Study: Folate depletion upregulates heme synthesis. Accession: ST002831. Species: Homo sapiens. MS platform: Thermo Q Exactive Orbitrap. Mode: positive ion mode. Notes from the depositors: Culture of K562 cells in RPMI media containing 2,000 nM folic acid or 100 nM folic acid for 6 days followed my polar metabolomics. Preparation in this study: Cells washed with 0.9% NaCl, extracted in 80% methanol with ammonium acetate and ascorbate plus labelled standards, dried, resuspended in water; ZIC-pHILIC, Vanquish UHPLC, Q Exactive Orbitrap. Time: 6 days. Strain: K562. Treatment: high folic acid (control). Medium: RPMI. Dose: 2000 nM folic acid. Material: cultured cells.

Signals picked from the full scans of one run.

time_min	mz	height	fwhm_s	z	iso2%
19.07	307.896	2.8e5	4	-	-
19.07	509.349	2.6e5	15	-	-
19.07	590.856	2.6e5	19	-	-
19.07	968.775	2.5e5	23	-	-
19.07	425.366	1.9e5	21	-	-
19.07	84.964	1.8e5	15	-	-
19.07	806.730	1.5e5	9	-	-
19.07	822.742	1.4e5	19	-	-
19.07	73.196	1.3e5	23	-	-
19.10	800.813	4.7e5	21	-	-
19.10	128.963	3.6e5	15	-	-
19.10	128.966	2.5e5	9	-	-
19.10	823.797	2.1e5	9	-	-
19.10	317.916	2.1e5	21	-	-
19.10	414.362	1.6e5	11	-	-
19.14	128.972	2.0e5	19	-	-
19.18	268.894	3.3e5	43	-	-
19.18	414.850	1.8e5	32	-	-
19.21	212.033	5.2e5	43	-	-
19.21	162.954	2.1e5	43	-	-
19.21	166.975	1.9e5	15	-	-
19.21	242.914	1.2e5	15	-	-
19.21	480.822	1.1e5	11	-	-
19.25	234.077	8.0e5	56	-	-
19.25	162.929	3.0e5	22	-	-
19.25	286.928	1.3e5	19	-	-
19.25	886.768	1.2e5	11	-	-
19.25	186.944	1.2e5	13	-	-
19.28	180.964	2.0e5	26	-	-
19.28	261.121	1.2e5	13	-	-
19.28	252.025	1.1e5	13	-	-
19.32	140.972	3.0e5	28	-	-
19.32	175.119	2.7e5	26	-	-
19.32	484.896	1.4e5	19	-	-
19.36	136.950	1.2e5	24	-	-
19.47	250.892	1.3e6	9	-	-
19.47	290.884	9.3e5	9	-	-
19.47	356.856	6.0e5	9	-	-
19.47	396.849	4.5e5	9	-	-
19.47	462.821	3.6e5	9	-	-
19.47	568.785	2.4e5	7	-	-
19.47	502.814	2.1e5	7	-	-
19.47	130.050	1.9e5	9	-	-
19.47	608.778	1.4e5	7	-	-
19.50	184.920	5.1e5	13	-	-
19.50	306.858	4.2e5	11	-	-
19.50	372.830	3.0e5	9	-	-
19.50	412.823	2.4e5	9	-	-
19.54	266.866	8.4e5	11	-	-
19.54	388.804	2.5e5	9	-	-
19.54	428.797	1.6e5	9	-	-
19.54	268.864	1.1e5	9	-	-
19.57	200.894	6.1e5	15	-	-
19.57	322.832	4.5e5	11	-	-
19.57	404.778	2.3e5	15	-	-
19.57	460.745	1.3e5	9	-	-
19.57	444.771	1.2e5	9	-	-
19.61	282.840	1.2e6	17	-	-
19.61	78.956	7.7e5	22	-	-
19.61	338.806	5.5e5	15	-	-
19.61	420.752	2.9e5	15	-	-
19.61	284.838	2.4e5	17	-	-
19.61	382.796	2.0e5	15	-	-
19.61	340.804	1.5e5	15	-	-
19.61	482.753	1.1e5	15	-	-
19.61	542.691	1.1e5	13	-	-
19.65	260.858	2.0e5	22	-	-
19.65	476.719	1.3e5	15	-	-
19.65	558.665	1.1e5	17	-	-
19.65	333.166	1.0e5	68	-	-
19.68	216.868	1.3e6	20	-	-
19.68	218.866	2.7e5	22	-	-
19.68	176.883	1.7e5	11	-	-
19.68	492.693	1.6e5	22	-	-
19.68	460.771	1.5e5	20	-	-
19.68	400.768	1.3e5	20	-	-
19.68	251.055	1.2e5	63	-	-
19.72	354.780	8.7e5	20	-	-
19.72	332.162	5.4e5	70	-	-
19.72	436.726	4.0e5	17	-	-
19.72	398.770	3.8e5	20	-	-
19.72	343.145	3.7e5	42	-	-
19.72	356.778	3.3e5	20	-	-
19.72	176.869	2.6e5	20	-	-
19.72	176.867	2.5e5	13	-	-
19.72	130.050	2.4e5	9	-	-
19.72	498.727	2.1e5	20	-	-
19.72	560.727	1.8e5	20	-	-
19.72	536.684	1.6e5	28	-	-
19.72	360.814	1.5e5	20	-	-
19.72	622.727	1.1e5	20	-	-
19.76	96.928	1.3e6	20	-	-
19.76	276.832	9.5e5	17	-	-
19.76	376.788	6.2e5	20	-	-
19.76	234.840	5.7e5	20	-	-
19.76	180.872	5.3e5	20	-	-
19.76	278.830	3.5e5	15	-	-
19.76	138.920	3.0e5	24	-	-
19.76	476.745	2.9e5	17	-	-
19.76	194.877	2.9e5	26	-	-
